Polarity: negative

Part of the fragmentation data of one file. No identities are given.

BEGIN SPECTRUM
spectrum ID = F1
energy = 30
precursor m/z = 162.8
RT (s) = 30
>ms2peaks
162.8[100]
118.9[3]
162.9[2]
142.9[2]
162.9[2]
116.9[1]
144.9[1]
71.0[1]
75.1[1]
108.0[1]
END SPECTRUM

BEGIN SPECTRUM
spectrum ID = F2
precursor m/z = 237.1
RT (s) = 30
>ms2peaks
237.1[100]
END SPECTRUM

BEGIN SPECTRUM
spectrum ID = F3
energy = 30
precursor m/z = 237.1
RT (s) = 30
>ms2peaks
237.1[100]
80.0[26]
107.0[3]
81.0[2]
207.1[1]
193.1[1]
62.8[1]
77.8[1]
168.8[1]
66.1[1]
END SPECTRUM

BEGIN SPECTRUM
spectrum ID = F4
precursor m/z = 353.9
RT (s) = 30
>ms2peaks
352.0[100]
353.9[100]
END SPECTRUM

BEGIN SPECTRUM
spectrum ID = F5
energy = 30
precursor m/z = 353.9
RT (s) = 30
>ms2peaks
222.8[100]
318.0[91]
353.9[47]
303.5[46]
220.9[41]
303.5[38]
303.5[36]
316.0[32]
303.5[32]
184.9[29]
END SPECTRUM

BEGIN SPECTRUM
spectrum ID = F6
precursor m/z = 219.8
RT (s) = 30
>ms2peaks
219.8[100]
END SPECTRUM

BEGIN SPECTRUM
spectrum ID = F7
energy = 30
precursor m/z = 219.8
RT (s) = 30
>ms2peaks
219.8[100]
161.9[22]
129.9[9]
59.6[6]
69.0[6]
177.0[6]
71.6[6]
181.5[5]
63.6[5]
117.7[5]
END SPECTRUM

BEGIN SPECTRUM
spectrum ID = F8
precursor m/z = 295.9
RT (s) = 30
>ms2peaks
295.9[100]
END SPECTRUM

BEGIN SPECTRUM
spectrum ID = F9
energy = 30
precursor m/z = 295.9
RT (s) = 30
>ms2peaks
259.9[100]
220.9[77]
71.5[20]
295.9[20]
58.8[19]
61.1[18]
238.8[18]
180.5[18]
52.1[18]
84.9[18]
END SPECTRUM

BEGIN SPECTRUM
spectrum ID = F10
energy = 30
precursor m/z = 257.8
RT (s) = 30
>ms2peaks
221.8[100]
219.8[50]
136.9[4]
END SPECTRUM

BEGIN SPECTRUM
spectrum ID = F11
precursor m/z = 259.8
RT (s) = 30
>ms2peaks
257.8[100]
255.8[99]
259.8[33]
END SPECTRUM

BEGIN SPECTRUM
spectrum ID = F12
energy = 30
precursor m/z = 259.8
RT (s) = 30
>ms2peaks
221.8[100]
223.8[54]
163.2[10]
220.9[9]
66.8[9]
56.7[8]
76.4[8]
68.8[8]
156.6[8]
52.2[8]
END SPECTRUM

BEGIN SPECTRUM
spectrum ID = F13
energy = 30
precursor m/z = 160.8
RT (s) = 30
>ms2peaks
160.8[100]
116.9[35]
142.9[8]
160.9[5]
END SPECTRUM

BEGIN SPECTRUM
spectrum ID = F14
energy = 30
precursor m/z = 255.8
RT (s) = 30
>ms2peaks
219.8[100]
136.9[12]
134.9[11]
END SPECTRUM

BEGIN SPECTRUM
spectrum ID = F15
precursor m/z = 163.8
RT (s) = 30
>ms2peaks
160.8[100]
163.8[15]
161.8[14]
158.8[6]
163.8[5]
END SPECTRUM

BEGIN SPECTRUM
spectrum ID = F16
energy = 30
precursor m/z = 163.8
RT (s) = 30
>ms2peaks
163.8[100]
116.9[75]
159.9[47]
134.9[43]
115.9[34]
157.9[29]
127.9[25]
125.9[16]
122.9[5]
119.9[4]
END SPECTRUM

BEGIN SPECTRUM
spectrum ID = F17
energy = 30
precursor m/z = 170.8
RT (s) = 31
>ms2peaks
126.9[100]
170.8[40]
127.1[5]
66.3[5]
61.4[4]
66.3[4]
66.3[4]
61.6[4]
END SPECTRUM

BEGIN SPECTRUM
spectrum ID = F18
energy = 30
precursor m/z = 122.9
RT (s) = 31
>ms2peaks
122.9[100]
51.7[54]
72.0[53]
97.5[52]
59.6[51]
61.9[49]
52.0[49]
57.4[49]
55.4[49]
61.9[46]
END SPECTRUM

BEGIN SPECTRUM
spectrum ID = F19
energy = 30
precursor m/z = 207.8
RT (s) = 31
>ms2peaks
159.9[100]
127.9[87]
162.8[63]
125.9[52]
157.9[50]
163.8[43]
122.9[9]
END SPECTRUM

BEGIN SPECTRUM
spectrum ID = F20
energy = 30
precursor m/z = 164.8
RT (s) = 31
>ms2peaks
164.8[100]
116.9[2]
117.9[2]
121.0[2]
140.8[2]
135.9[1]
73.9[1]
62.9[1]
62.3[1]
88.0[1]
END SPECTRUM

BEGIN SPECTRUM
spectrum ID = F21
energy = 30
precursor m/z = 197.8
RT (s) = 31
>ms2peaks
162.8[100]
197.8[59]
160.8[37]
END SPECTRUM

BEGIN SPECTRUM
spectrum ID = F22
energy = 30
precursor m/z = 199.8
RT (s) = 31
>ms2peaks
162.8[100]
164.8[85]
199.8[76]
END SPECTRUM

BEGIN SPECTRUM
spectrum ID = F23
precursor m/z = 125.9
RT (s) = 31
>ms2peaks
125.9[100]
END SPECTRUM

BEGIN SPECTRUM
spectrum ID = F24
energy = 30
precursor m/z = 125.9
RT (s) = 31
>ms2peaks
125.9[100]
122.9[22]
66.5[11]
71.0[10]
50.8[10]
65.5[10]
108.2[9]
62.8[9]
71.8[9]
71.1[9]
END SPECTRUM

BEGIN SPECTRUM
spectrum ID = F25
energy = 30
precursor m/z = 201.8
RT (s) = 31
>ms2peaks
164.8[100]
201.8[55]
166.8[31]
END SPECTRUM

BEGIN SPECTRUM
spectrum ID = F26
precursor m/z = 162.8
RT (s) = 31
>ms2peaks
160.8[100]
162.8[82]
162.8[54]
158.8[6]
END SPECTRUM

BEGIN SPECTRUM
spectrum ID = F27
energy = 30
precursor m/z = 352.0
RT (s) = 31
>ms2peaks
220.9[100]
316.0[98]
352.0[43]
303.5[28]
184.9[28]
202.9[22]
303.5[18]
303.5[17]
70.3[12]
214.6[12]
END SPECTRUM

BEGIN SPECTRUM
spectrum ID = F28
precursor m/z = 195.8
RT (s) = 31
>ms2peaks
195.8[100]
193.8[6]
END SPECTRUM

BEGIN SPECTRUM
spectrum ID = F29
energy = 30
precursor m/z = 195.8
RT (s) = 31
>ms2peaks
160.8[100]
195.8[40]
END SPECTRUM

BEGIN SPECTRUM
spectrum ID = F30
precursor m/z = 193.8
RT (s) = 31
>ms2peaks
193.8[100]
END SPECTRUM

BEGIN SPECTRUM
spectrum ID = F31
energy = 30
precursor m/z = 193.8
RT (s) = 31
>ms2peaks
158.8[100]
193.8[40]
194.1[12]
123.0[11]
177.9[6]
62.0[6]
147.9[4]
91.9[4]
END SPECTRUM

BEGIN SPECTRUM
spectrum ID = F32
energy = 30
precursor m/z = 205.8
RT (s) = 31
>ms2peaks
157.9[100]
125.9[88]
160.8[39]
161.8[25]
122.9[9]
END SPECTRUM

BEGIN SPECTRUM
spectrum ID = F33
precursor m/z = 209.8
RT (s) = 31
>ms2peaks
205.8[100]
207.8[92]
209.8[29]
203.8[5]
END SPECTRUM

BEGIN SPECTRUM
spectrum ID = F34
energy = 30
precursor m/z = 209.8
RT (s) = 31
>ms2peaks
159.9[100]
127.9[58]
164.8[55]
161.9[51]
165.8[31]
129.9[29]
62.0[9]
124.9[7]
51.4[6]
95.5[5]
END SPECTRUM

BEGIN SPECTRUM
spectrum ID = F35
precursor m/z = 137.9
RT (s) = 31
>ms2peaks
134.9[100]
135.9[11]
132.9[5]
END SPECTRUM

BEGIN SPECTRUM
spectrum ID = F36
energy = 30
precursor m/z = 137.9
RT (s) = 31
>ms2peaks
137.9[100]
134.9[6]
100.9[4]
99.9[1]
51.9[1]
50.0[1]
END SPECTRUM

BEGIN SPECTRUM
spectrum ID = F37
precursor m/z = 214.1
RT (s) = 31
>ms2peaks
197.8[100]
195.8[83]
199.8[46]
186.1[45]
134.9[25]
172.1[17]
153.9[13]
205.8[11]
207.8[11]
201.8[10]
END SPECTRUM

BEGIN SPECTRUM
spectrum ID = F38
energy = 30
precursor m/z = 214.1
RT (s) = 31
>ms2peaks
214.1[100]
153.1[49]
197.1[30]
125.1[14]
186.1[7]
196.1[5]
170.2[3]
177.9[3]
209.2[3]
65.3[3]
END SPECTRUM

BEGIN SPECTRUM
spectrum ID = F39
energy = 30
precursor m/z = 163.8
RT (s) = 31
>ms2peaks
163.8[100]
116.9[24]
134.9[15]
115.9[11]
159.9[8]
127.9[6]
157.9[5]
125.9[3]
119.9[1]
122.9[1]
END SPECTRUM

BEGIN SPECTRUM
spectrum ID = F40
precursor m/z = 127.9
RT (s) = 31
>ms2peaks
125.9[100]
127.9[69]
END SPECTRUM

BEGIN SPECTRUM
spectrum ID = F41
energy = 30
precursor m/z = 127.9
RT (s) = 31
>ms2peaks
127.9[100]
57.4[16]
68.5[15]
69.5[14]
122.6[14]
122.6[14]
64.4[13]
108.7[13]
65.8[13]
95.5[13]
END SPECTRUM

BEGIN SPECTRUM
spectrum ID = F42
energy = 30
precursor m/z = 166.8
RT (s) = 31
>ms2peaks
166.8[100]
123.0[95]
167.0[83]
167.0[66]
124.0[62]
139.0[13]
96.0[9]
149.0[6]
69.0[5]
121.0[5]
END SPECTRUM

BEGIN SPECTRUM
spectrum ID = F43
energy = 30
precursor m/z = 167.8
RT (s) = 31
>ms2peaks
167.8[100]
132.9[36]
140.8[9]
141.2[8]
153.6[8]
73.9[8]
60.2[8]
60.1[8]
162.5[7]
117.4[7]
END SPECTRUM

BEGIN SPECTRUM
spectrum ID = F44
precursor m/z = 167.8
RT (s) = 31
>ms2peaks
134.9[100]
136.9[35]
153.9[19]
155.9[13]
163.8[12]
165.8[12]
135.9[11]
160.8[8]
162.8[7]
132.9[5]
END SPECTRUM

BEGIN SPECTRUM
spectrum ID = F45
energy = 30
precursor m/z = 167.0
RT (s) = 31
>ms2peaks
166.8[100]
167.0[99]
123.0[74]
124.0[72]
167.0[49]
96.0[17]
139.0[8]
69.0[6]
142.0[5]
93.0[5]
END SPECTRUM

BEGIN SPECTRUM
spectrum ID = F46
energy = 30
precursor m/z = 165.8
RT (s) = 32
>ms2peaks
165.8[100]
116.9[8]
136.9[5]
115.9[3]
159.9[3]
127.9[2]
161.9[2]
118.9[1]
129.9[1]
65.9[1]
END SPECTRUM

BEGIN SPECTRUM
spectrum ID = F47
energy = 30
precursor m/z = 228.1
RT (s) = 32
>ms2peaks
184.1[100]
228.1[93]
99.9[56]
66.3[35]
125.1[34]
100.2[32]
63.4[32]
224.5[31]
179.1[30]
59.2[29]
END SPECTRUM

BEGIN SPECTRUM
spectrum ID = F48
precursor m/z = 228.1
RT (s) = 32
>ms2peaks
197.8[100]
186.1[83]
195.8[82]
199.8[46]
172.1[26]
134.9[26]
201.8[10]
207.8[9]
163.8[8]
136.9[8]
END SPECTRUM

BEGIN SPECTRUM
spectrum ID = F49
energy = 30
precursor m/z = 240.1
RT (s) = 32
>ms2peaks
71.0[100]
196.1[59]
240.1[45]
69.0[15]
172.1[15]
179.1[14]
178.1[14]
58.0[14]
160.8[13]
111.1[12]
END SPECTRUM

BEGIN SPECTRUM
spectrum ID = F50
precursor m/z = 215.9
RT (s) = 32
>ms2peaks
215.9[100]
END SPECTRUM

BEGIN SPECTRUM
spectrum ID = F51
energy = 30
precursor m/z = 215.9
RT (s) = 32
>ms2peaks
157.9[100]
125.9[52]
126.9[13]
122.9[9]
66.2[5]
159.9[5]
209.2[4]
127.9[4]
170.9[4]
END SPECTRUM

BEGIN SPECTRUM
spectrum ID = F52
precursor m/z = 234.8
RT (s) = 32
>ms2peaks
234.8[100]
END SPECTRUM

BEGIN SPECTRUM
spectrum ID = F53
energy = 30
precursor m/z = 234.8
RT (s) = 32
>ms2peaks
134.9[100]
199.9[69]
234.8[48]
70.9[8]
95.5[7]
58.4[6]
54.3[6]
65.5[6]
173.0[6]
60.6[6]
END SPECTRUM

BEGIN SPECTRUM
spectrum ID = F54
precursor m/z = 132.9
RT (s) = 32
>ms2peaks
132.9[100]
END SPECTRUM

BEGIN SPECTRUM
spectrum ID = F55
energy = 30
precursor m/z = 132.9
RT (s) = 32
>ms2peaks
132.9[100]
115.9[63]
132.9[12]
97.9[3]
END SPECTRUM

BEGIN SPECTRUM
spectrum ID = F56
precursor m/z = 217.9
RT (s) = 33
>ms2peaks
197.8[100]
195.8[86]
205.8[56]
207.8[54]
160.8[50]
199.8[46]
162.8[45]
125.9[24]
215.9[18]
209.8[18]
END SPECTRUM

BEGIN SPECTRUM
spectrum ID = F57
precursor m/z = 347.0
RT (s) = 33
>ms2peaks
347.0[100]
END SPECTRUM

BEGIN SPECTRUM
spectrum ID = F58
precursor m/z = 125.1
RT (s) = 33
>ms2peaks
125.1[100]
END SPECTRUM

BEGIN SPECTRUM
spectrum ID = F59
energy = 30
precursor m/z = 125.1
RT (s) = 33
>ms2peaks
107.8[100]
65.6[81]
106.1[78]
69.0[76]
77.1[75]
63.0[73]
90.7[72]
54.8[71]
63.1[71]
63.1[69]
END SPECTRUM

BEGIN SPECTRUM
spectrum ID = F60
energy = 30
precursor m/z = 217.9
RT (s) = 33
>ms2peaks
159.9[100]
127.9[44]
128.9[14]
71.8[8]
61.4[7]
77.7[7]
62.7[7]
117.8[6]
124.9[6]
181.1[6]
END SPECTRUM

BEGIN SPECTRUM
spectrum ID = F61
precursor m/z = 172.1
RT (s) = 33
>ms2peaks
172.1[100]
END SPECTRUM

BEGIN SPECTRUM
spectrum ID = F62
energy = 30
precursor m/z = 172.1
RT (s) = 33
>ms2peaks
111.1[100]
172.1[60]
128.1[14]
83.0[8]
115.9[5]
99.9[5]
END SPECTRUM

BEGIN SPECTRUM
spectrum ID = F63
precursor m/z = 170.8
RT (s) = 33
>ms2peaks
134.9[100]
144.9[41]
136.9[35]
170.8[31]
163.8[27]
165.8[26]
168.8[19]
160.9[17]
135.9[11]
153.9[10]
END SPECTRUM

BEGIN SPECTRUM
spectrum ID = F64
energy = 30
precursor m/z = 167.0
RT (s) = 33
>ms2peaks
123.0[100]
166.8[96]
167.0[67]
167.0[65]
124.0[43]
139.0[13]
96.0[10]
149.0[10]
95.0[8]
121.0[7]
END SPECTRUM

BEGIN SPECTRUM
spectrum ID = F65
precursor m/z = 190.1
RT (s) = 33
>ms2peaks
134.9[100]
136.9[35]
153.9[17]
165.8[16]
163.8[16]
155.9[12]
135.9[11]
160.8[7]
144.9[7]
162.8[6]
END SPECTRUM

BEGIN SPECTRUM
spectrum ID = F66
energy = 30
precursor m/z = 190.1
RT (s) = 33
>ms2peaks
148.0[100]
120.0[36]
143.9[35]
190.1[28]
62.0[27]
162.1[11]
55.2[8]
71.0[8]
155.7[8]
131.2[8]
END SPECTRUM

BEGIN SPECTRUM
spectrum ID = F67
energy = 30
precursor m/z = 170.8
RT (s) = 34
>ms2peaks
170.8[100]
126.9[66]
127.1[7]
103.0[6]
135.9[4]
171.0[3]
71.0[3]
119.7[3]
68.7[3]
95.5[3]
END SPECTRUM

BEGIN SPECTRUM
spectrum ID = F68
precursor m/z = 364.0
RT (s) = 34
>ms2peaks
362.0[100]
364.0[68]
END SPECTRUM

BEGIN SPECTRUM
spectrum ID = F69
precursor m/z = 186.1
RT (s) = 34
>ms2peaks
186.1[100]
END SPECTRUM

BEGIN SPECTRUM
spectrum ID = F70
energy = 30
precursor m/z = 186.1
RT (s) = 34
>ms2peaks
125.1[100]
186.1[53]
97.1[7]
142.1[6]
168.1[4]
END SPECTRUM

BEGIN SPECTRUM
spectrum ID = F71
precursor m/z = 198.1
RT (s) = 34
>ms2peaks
186.1[100]
134.9[26]
172.1[22]
187.1[10]
136.9[9]
144.9[7]
187.1[7]
170.8[6]
165.8[5]
163.8[4]
END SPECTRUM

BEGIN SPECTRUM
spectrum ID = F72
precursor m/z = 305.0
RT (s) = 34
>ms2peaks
305.0[100]
END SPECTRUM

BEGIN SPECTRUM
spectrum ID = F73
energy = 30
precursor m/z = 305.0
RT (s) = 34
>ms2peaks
99.9[100]
118.9[99]
305.0[93]
269.0[54]
116.9[52]
80.0[35]
217.1[32]
65.5[31]
85.0[31]
65.6[30]
END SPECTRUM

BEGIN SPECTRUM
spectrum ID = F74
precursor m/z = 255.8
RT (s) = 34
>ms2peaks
134.9[100]
197.8[74]
195.8[60]
136.9[36]
199.8[35]
165.8[23]
153.9[23]
163.8[23]
255.8[19]
237.1[18]
END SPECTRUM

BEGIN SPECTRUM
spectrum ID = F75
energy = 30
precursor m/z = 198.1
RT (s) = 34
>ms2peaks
162.8[100]
58.0[91]
197.8[80]
154.1[64]
62.0[39]
198.1[36]
160.8[35]
137.1[28]
68.3[22]
118.9[22]
END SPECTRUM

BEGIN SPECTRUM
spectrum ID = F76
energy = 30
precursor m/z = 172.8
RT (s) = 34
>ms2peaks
172.8[100]
111.1[73]
128.9[64]
173.1[45]
127.1[33]
59.0[28]
112.1[25]
173.1[21]
173.1[20]
83.0[10]
END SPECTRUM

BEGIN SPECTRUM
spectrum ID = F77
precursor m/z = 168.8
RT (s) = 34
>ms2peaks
168.8[100]
END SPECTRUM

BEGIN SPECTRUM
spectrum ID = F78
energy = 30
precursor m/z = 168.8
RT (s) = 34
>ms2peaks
168.8[100]
125.1[39]
71.0[13]
124.9[6]
66.0[6]
128.9[5]
76.5[5]
169.0[5]
163.3[5]
169.1[5]
END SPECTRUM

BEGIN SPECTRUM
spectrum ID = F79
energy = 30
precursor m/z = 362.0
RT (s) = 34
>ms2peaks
303.5[100]
316.0[71]
220.9[64]
303.5[47]
209.2[34]
129.3[31]
85.2[29]
139.1[27]
221.0[27]
71.8[26]
END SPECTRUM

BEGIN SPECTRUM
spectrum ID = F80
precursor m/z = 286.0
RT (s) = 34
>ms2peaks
186.1[100]
172.1[20]
134.9[20]
200.1[14]
286.0[11]
214.1[10]
187.1[10]
187.1[9]
144.9[8]
136.9[7]
END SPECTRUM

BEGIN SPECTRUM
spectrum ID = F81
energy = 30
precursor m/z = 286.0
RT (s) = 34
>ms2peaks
116.9[100]
115.9[42]
99.9[28]
286.0[24]
268.0[20]
107.8[4]
108.5[4]
END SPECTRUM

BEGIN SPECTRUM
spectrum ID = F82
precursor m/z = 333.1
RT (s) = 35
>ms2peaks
333.1[100]
END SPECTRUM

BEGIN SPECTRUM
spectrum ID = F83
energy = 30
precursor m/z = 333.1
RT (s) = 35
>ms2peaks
303.5[100]
303.5[71]
303.5[43]
209.2[42]
303.5[40]
71.1[31]
71.0[29]
244.9[29]
68.2[28]
71.1[27]
END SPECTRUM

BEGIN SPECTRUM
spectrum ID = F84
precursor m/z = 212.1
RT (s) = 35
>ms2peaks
212.1[100]
END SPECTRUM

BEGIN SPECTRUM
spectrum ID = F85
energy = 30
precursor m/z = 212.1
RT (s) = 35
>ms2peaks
58.0[100]
168.1[74]
212.1[41]
151.1[35]
68.3[20]
61.3[18]
63.6[18]
126.3[17]
111.6[16]
84.7[16]
END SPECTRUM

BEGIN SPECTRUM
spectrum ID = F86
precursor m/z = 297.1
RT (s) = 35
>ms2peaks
297.1[100]
END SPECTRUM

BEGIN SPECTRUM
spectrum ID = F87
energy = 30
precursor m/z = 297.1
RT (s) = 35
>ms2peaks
163.1[100]
101.0[85]
71.0[61]
73.0[40]
59.0[35]
85.0[30]
297.1[24]
97.0[21]
113.0[12]
115.0[9]
END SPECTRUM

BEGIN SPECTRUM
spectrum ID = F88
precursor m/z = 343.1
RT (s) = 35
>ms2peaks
343.1[100]
END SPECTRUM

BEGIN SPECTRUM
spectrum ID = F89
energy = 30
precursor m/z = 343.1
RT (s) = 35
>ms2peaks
297.1[100]
163.1[92]
297.1[80]
303.5[58]
303.5[56]
303.5[51]
101.0[51]
303.5[36]
73.0[35]
303.5[33]
END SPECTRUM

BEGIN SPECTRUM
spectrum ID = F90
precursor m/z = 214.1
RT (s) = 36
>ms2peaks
214.1[100]
END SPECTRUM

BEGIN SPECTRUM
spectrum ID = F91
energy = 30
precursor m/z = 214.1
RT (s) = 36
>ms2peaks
214.1[100]
153.1[66]
197.1[38]
125.1[17]
186.1[6]
177.9[5]
214.1[5]
74.1[4]
95.5[3]
119.9[3]
END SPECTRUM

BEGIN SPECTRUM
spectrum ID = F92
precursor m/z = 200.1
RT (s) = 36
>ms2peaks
200.1[100]
END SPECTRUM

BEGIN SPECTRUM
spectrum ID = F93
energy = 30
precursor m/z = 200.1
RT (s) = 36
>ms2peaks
164.8[100]
162.8[97]
199.8[90]
139.1[63]
200.1[57]
183.1[14]
199.9[6]
111.1[6]
62.0[5]
END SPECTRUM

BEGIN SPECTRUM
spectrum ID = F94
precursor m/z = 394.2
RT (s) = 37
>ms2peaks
343.1[100]
388.2[82]
297.1[66]
372.2[55]
390.2[52]
378.2[49]
374.3[46]
132.9[37]
277.2[33]
333.1[32]
END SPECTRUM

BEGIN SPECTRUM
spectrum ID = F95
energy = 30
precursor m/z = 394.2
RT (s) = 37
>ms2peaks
303.5[100]
57.0[71]
149.0[70]
68.4[65]
65.6[65]
51.7[64]
341.3[64]
213.0[63]
144.5[61]
350.6[61]
END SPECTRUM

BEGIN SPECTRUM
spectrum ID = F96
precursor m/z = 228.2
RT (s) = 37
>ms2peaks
186.1[100]
214.1[36]
134.9[27]
187.1[26]
200.1[22]
172.1[17]
144.9[16]
228.2[15]
212.1[12]
187.1[10]
END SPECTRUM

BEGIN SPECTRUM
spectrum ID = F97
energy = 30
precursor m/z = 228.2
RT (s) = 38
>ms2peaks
228.2[100]
167.1[46]
211.1[39]
228.1[16]
99.9[12]
184.1[12]
209.2[11]
85.2[9]
210.1[9]
113.7[9]
END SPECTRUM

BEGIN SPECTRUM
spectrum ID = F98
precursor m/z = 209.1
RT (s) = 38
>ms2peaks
132.9[100]
134.9[90]
209.1[53]
170.8[40]
190.9[37]
186.1[37]
136.9[32]
160.8[31]
162.8[29]
146.9[26]
END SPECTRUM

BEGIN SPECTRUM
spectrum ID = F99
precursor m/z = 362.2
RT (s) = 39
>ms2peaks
362.2[100]
END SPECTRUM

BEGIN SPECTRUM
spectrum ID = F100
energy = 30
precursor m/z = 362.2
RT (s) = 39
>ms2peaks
303.5[100]
303.5[92]
107.8[43]
316.0[42]
71.2[37]
209.2[37]
271.9[36]
95.5[34]
71.3[34]
302.7[33]
END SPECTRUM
